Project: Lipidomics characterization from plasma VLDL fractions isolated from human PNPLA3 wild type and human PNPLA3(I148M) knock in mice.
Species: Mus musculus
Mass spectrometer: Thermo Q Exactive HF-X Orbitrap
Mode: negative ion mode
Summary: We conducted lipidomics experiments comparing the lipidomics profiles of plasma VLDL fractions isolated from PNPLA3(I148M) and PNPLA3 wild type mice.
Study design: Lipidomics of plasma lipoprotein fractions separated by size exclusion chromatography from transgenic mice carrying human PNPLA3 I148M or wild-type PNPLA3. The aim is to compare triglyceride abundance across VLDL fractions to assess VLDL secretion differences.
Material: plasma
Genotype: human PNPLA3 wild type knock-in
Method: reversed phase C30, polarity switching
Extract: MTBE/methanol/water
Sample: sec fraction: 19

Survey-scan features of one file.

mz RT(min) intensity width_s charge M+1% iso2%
336.9423 25.35 9.8e4 10 - - -
634.8905 25.35 9.6e4 4 - - -
262.1174 25.35 8.6e4 3 - - -
414.1751 25.35 8.2e4 9 - - -
299.1479 25.36 2.7e5 8 - - -
229.9161 25.36 2.7e5 10 - - -
344.1192 25.36 2.3e5 6 - - -
446.9064 25.36 2.2e5 6 - - -
347.1688 25.36 2.1e5 6 - - -
429.1728 25.36 2.1e5 8 - - -
514.8939 25.36 2.1e5 9 - - -
430.9284 25.36 2.0e5 6 - - -
295.0162 25.36 2.0e5 9 - - -
325.1637 25.36 1.9e5 6 - - -
400.9100 25.36 1.8e5 5 - - -
385.1850 25.36 1.6e5 5 - - -
443.2020 25.36 1.6e5 4 - - -
498.9166 25.36 1.5e5 7 - - -
441.1720 25.36 1.5e5 7 - - -
401.1796 25.36 1.4e5 8 - - -
327.1792 25.36 1.4e5 4 - - -
411.2117 25.36 1.3e5 7 - - -
301.1529 25.36 1.2e5 4 - - -
363.0044 25.36 1.2e5 4 - - -
536.8852 25.36 1.1e5 4 - - -
257.1255 25.36 1.1e5 9 - - -
285.9676 25.36 1.1e5 11 - - -
227.1152 25.36 1.1e5 10 - - -
276.1316 25.36 1.1e5 7 - - -
415.2070 25.36 1.1e5 4 - - -
473.2125 25.36 1.1e5 4 - - -
416.1905 25.36 1.0e5 5 - - -
343.9956 25.36 1.0e5 9 - - -
507.8767 25.36 1.0e5 8 - - -
354.1536 25.36 1.0e5 5 - - -
345.1035 25.36 9.2e4 8 - - -
384.9496 25.36 8.7e4 10 - - -
368.1692 25.36 8.5e4 8 - - -
461.2126 25.36 8.1e4 3 - - -
469.2176 25.36 8.1e4 5 - - -
332.9226 25.38 2.5e5 5 - - -
427.2066 25.38 2.4e5 5 - - -
264.9348 25.38 2.4e5 8 - - -
457.2177 25.38 2.1e5 6 - - -
327.1430 25.38 2.0e5 7 - - -
259.1053 25.38 1.8e5 8 - - -
369.1534 25.38 1.8e5 6 - - -
301.1636 25.38 1.6e5 5 - - -
315.1794 25.38 1.6e5 4 - - -
249.0234 25.38 1.5e5 15 - - -
355.1743 25.38 1.5e5 8 - - -
370.1851 25.38 1.5e5 4 - - -
439.1565 25.38 1.5e5 6 - - -
250.9811 25.38 1.5e5 11 - - -
373.1481 25.38 1.5e5 5 - - -
484.1783 25.38 1.3e5 6 - - -
455.2021 25.38 1.3e5 4 - - -
236.1140 25.38 1.3e5 3 - - -
323.1478 25.38 1.2e5 8 - - -
273.0849 25.38 1.2e5 9 - - -
297.1690 25.38 1.1e5 5 - - -
398.1799 25.38 1.0e5 8 - - -
209.9265 25.38 9.2e4 13 - - -
469.1672 25.38 9.0e4 6 - - -
260.9162 25.38 8.0e4 10 - - -
296.1355 25.39 2.5e5 4 - - -
341.1584 25.39 2.4e5 12 - - -
387.1643 25.39 1.8e5 6 - - -
441.2226 25.39 1.7e5 6 - - -
383.1689 25.39 1.3e5 10 - - -
439.2070 25.39 1.2e5 10 - - -
471.2329 25.39 1.1e5 4 - - -
487.2281 25.39 1.1e5 3 - - -
384.1645 25.39 1.1e5 6 - - -
400.1956 25.39 1.0e5 5 - - -
1766.9494 25.39 9.7e4 16 - - -
1265.9804 25.39 9.1e4 7 - - -
227.9004 25.39 8.1e4 4 - - -
303.9141 25.41 2.1e5 16 - - -
276.9737 25.41 1.8e5 5 - - -
441.1361 25.41 1.3e5 9 - - -
361.1850 25.41 9.1e4 5 - - -
248.9284 25.41 8.8e4 7 - - -
301.8891 25.42 1.4e5 7 - - -
272.9596 25.42 1.3e5 10 - - -
245.0892 25.42 1.1e5 10 - - -
493.8204 25.44 8.9e4 7 - - -
248.7304 25.45 1.2e5 9 - - -
352.8546 25.47 3.2e5 4 - - -
222.8783 25.47 2.3e5 27 - - -
288.1403 25.47 1.9e5 26 - - -
220.8774 25.47 1.6e5 6 - - -
219.8785 25.47 1.5e5 7 - - -
348.8598 25.47 1.5e5 4 - - -
303.8872 25.47 1.4e5 9 - - -
216.8795 25.47 1.4e5 11 - - -
229.9376 25.47 1.1e5 16 - - -
274.0881 25.53 8.2e4 32 - - -
248.8969 25.54 2.6e5 7 - - -
248.9044 25.56 3.3e5 28 - - -
